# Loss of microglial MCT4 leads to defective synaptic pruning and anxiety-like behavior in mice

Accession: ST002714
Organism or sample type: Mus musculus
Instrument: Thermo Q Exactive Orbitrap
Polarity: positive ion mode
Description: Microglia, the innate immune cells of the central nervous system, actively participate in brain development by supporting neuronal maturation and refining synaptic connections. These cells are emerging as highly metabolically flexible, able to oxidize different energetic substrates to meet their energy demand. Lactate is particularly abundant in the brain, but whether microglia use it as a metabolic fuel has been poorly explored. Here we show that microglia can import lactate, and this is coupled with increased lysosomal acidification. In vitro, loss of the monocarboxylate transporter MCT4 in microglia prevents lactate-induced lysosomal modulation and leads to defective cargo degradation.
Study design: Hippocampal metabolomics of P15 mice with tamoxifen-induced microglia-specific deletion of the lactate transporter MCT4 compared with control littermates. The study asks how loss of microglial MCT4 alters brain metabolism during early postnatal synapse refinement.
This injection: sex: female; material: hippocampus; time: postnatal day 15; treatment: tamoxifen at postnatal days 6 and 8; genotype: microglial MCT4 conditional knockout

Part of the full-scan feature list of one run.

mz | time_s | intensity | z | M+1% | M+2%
120.026 | 187 | 1.7e3 | - | - | -
101.071 | 187 | 5.1e5 | - | - | -
88.112 | 187 | 4.7e3 | - | - | -
120.081 | 187 | 1.5e3 | - | - | -
146.981 | 188 | 3.5e5 | - | - | -
454.293 | 188 | 2.7e3 | - | - | -
792.591 | 188 | 1.4e3 | - | - | -
522.356 | 188 | 1.5e4 | - | - | -
365.321 | 188 | 1.2e4 | - | - | -
137.046 | 188 | 9.9e3 | - | - | -
81.393 | 188 | 9.2e3 | - | - | -
90.065 | 188 | 9.1e3 | - | - | -
772.528 | 188 | 9.0e3 | 1 | 62 | -
114.091 | 188 | 8.3e3 | - | - | -
90.177 | 188 | 4.6e3 | - | - | -
866.529 | 188 | 4.4e3 | - | - | -
760.514 | 188 | 3.9e3 | - | - | -
87.399 | 188 | 3.8e3 | - | - | -
81.505 | 188 | 3.7e3 | - | - | -
845.530 | 188 | 3.2e3 | - | - | -
525.375 | 188 | 3.1e3 | - | - | -
84.395 | 188 | 2.8e3 | - | - | -
644.591 | 188 | 2.5e3 | - | - | -
89.953 | 188 | 2.5e3 | - | - | -
103.075 | 188 | 1.8e3 | - | - | -
719.577 | 188 | 1.7e3 | - | - | -
103.953 | 188 | 1.5e3 | - | - | -
69.045 | 189 | 9.3e4 | - | - | -
381.316 | 190 | 2.1e4 | 1 | 31 | -
354.319 | 190 | 5.0e3 | - | - | -
550.629 | 190 | 4.0e3 | - | - | -
184.112 | 190 | 3.4e3 | - | - | -
90.177 | 190 | 3.3e3 | - | - | -
101.074 | 190 | 2.4e3 | - | - | -
839.635 | 190 | 2.2e3 | - | - | -
795.609 | 190 | 2.1e3 | - | - | -
230.140 | 190 | 2.0e3 | - | - | -
523.359 | 190 | 4.7e3 | - | - | -
89.841 | 190 | 4.6e3 | - | - | -
84.284 | 190 | 4.4e3 | - | - | -
666.604 | 190 | 3.6e3 | 1 | 47 | -
87.399 | 190 | 3.3e3 | - | - | -
84.731 | 190 | 2.9e3 | - | - | -
847.545 | 190 | 2.7e3 | - | - | -
114.055 | 190 | 2.6e3 | - | - | -
728.558 | 190 | 1.6e3 | - | - | -
81.729 | 190 | 1.6e3 | - | - | -
854.568 | 190 | 1.4e3 | - | - | -
209.013 | 190 | 1.4e3 | - | - | -
213.147 | 191 | 1.0e4 | - | - | -
132.048 | 191 | 3.7e3 | - | - | -
170.089 | 191 | 2.4e3 | - | - | -
882.503 | 191 | 2.2e3 | - | - | -
221.994 | 191 | 2.1e3 | - | - | -
226.159 | 191 | 2.1e3 | - | - | -
156.991 | 191 | 2.0e3 | - | - | -
526.758 | 191 | 1.5e3 | - | - | -
781.591 | 191 | 1.4e3 | - | - | -
101.071 | 191 | 5.1e5 | - | - | -
86.097 | 191 | 8.2e4 | - | - | -
110.020 | 191 | 5.1e4 | - | - | -
113.071 | 191 | 4.8e4 | - | - | -
84.058 | 191 | 1.3e4 | - | - | -
136.022 | 191 | 1.2e4 | - | - | -
144.977 | 191 | 7.0e3 | - | - | -
172.103 | 191 | 3.3e3 | - | - | -
410.849 | 191 | 2.2e3 | - | - | -
478.836 | 191 | 2.0e3 | - | - | -
111.522 | 191 | 1.7e3 | - | - | -
330.246 | 191 | 1.5e3 | - | - | -
127.050 | 191 | 1.4e3 | - | - | -
146.981 | 192 | 4.7e5 | - | - | -
153.139 | 192 | 1.3e5 | - | - | -
74.071 | 192 | 3.4e4 | - | - | -
103.955 | 192 | 3.4e4 | - | - | -
118.086 | 192 | 1.8e4 | 1 | 8 | -
274.274 | 192 | 1.8e4 | - | - | -
105.954 | 192 | 1.3e4 | - | - | -
144.988 | 192 | 6.7e3 | - | - | -
138.058 | 192 | 6.1e3 | - | - | -
290.269 | 192 | 4.7e3 | - | - | -
480.309 | 192 | 1.7e3 | - | - | -
720.553 | 192 | 1.6e3 | - | - | -
140.082 | 192 | 3.0e4 | - | - | -
179.093 | 192 | 1.9e4 | - | - | -
120.056 | 192 | 5.8e3 | - | - | -
367.337 | 192 | 3.9e3 | - | - | -
148.087 | 192 | 3.7e3 | - | - | -
149.083 | 192 | 3.1e3 | - | - | -
234.170 | 192 | 2.1e3 | - | - | -
116.071 | 192 | 1.8e3 | - | - | -
112.051 | 192 | 1.6e3 | - | - | -
385.347 | 193 | 6.1e3 | - | - | -
284.295 | 193 | 1.8e3 | - | - | -
860.616 | 193 | 1.7e3 | - | - | -
365.321 | 193 | 1.1e4 | 1 | 31 | -
120.048 | 193 | 6.3e3 | - | - | -
87.062 | 193 | 4.8e3 | - | - | -
110.522 | 193 | 4.4e3 | - | - | -
275.278 | 193 | 3.9e3 | - | - | -
89.841 | 193 | 2.9e3 | - | - | -
494.810 | 193 | 2.6e3 | - | - | -
84.731 | 193 | 2.2e3 | - | - | -
87.399 | 193 | 2.1e3 | - | - | -
510.784 | 193 | 2.0e3 | - | - | -
130.050 | 193 | 1.5e3 | - | - | -
105.042 | 194 | 5.0e5 | - | - | -
153.139 | 195 | 1.6e5 | - | - | -
84.045 | 195 | 5.6e4 | - | - | -
74.071 | 195 | 3.8e4 | - | - | -
79.990 | 195 | 3.5e4 | - | - | -
122.925 | 195 | 3.3e4 | - | - | -
132.077 | 195 | 2.9e4 | - | - | -
124.923 | 195 | 5.7e3 | - | - | -
110.060 | 195 | 5.5e3 | - | - | -
206.886 | 195 | 5.2e3 | - | - | -
152.022 | 195 | 4.9e3 | - | - | -
358.217 | 195 | 4.1e3 | - | - | -
91.006 | 195 | 3.6e3 | - | - | -
89.507 | 195 | 2.9e3 | - | - | -
90.055 | 195 | 2.7e3 | - | - | -
502.293 | 195 | 2.2e3 | - | - | -
359.221 | 195 | 1.7e3 | - | - | -
89.393 | 195 | 1.7e3 | - | - | -
100.039 | 195 | 1.5e3 | - | - | -
146.981 | 196 | 3.9e5 | - | - | -
69.045 | 196 | 1.9e5 | - | - | -
89.617 | 196 | 2.7e3 | - | - | -
793.054 | 196 | 2.4e3 | - | - | -
284.295 | 197 | 1.8e4 | 1 | 18 | -
85.040 | 197 | 8.5e3 | - | - | -
610.185 | 197 | 3.2e3 | - | - | -
494.810 | 197 | 2.6e3 | - | - | -
71.061 | 197 | 2.5e3 | - | - | -
732.608 | 197 | 2.4e3 | - | - | -
89.393 | 197 | 2.2e3 | - | - | -
167.093 | 197 | 2.1e3 | - | - | -
478.836 | 197 | 1.9e3 | - | - | -
133.080 | 197 | 1.5e3 | - | - | -
69.045 | 198 | 2.6e5 | - | - | -
153.139 | 198 | 2.0e5 | - | - | -
113.071 | 198 | 8.8e4 | - | - | -
103.955 | 198 | 4.6e4 | - | - | -
104.107 | 198 | 1.3e5 | 1 | 5 | -
84.045 | 198 | 5.5e4 | - | - | -
310.311 | 198 | 3.7e4 | 1 | 19 | -
86.097 | 198 | 3.5e4 | - | - | -
74.097 | 198 | 3.3e4 | - | - | -
89.069 | 198 | 2.0e4 | - | - | -
144.977 | 198 | 1.3e4 | - | - | -
342.337 | 198 | 1.1e4 | - | - | -
146.975 | 198 | 5.3e3 | - | - | -
179.064 | 198 | 2.8e3 | - | - | -
898.556 | 198 | 2.2e3 | - | - | -
332.332 | 198 | 1.7e3 | - | - | -
552.306 | 198 | 1.7e3 | - | - | -
125.083 | 198 | 1.6e3 | - | - | -
100.063 | 200 | 2.1e4 | - | - | -
85.040 | 200 | 1.8e4 | - | - | -
99.055 | 200 | 8.4e3 | - | - | -
94.053 | 200 | 1.8e3 | - | - | -
107.070 | 200 | 1.5e3 | - | - | -
103.955 | 200 | 4.5e4 | - | - | -
301.285 | 200 | 4.6e3 | - | - | -
157.098 | 200 | 2.4e3 | - | - | -
148.087 | 200 | 1.7e3 | - | - | -
80.948 | 201 | 3.9e4 | - | - | -
799.545 | 201 | 1.3e4 | - | - | -
87.062 | 201 | 4.8e3 | - | - | -
882.502 | 201 | 3.8e3 | - | - | -
156.042 | 201 | 2.6e3 | - | - | -
666.604 | 201 | 2.4e3 | - | - | -
768.046 | 201 | 1.8e3 | - | - | -
769.593 | 201 | 1.8e3 | - | - | -
140.069 | 201 | 1.7e3 | - | - | -
148.994 | 201 | 1.4e3 | - | - | -
383.331 | 201 | 5.1e3 | - | - | -
818.062 | 201 | 2.5e3 | - | - | -
831.069 | 201 | 2.2e3 | - | - | -
747.574 | 201 | 2.0e3 | - | - | -
745.055 | 201 | 1.7e3 | - | - | -
83.836 | 201 | 1.6e3 | - | - | -
84.064 | 202 | 5.9e4 | - | - | -
74.097 | 202 | 3.1e4 | - | - | -
83.058 | 202 | 1.0e4 | - | - | -
807.070 | 202 | 6.9e3 | - | - | -
772.581 | 202 | 5.3e3 | - | - | -
81.393 | 202 | 3.8e3 | - | - | -
89.841 | 202 | 3.3e3 | - | - | -
760.657 | 202 | 2.5e3 | - | - | -
113.107 | 202 | 2.2e3 | - | - | -
139.087 | 202 | 2.2e3 | - | - | -
805.054 | 202 | 2.1e3 | - | - | -
98.071 | 202 | 2.0e3 | - | - | -
84.731 | 202 | 2.0e3 | - | - | -
794.510 | 202 | 1.9e3 | - | - | -
304.285 | 202 | 1.9e3 | - | - | -
91.006 | 202 | 1.8e3 | - | - | -
120.081 | 202 | 1.7e3 | - | - | -
525.375 | 202 | 1.6e3 | - | - | -
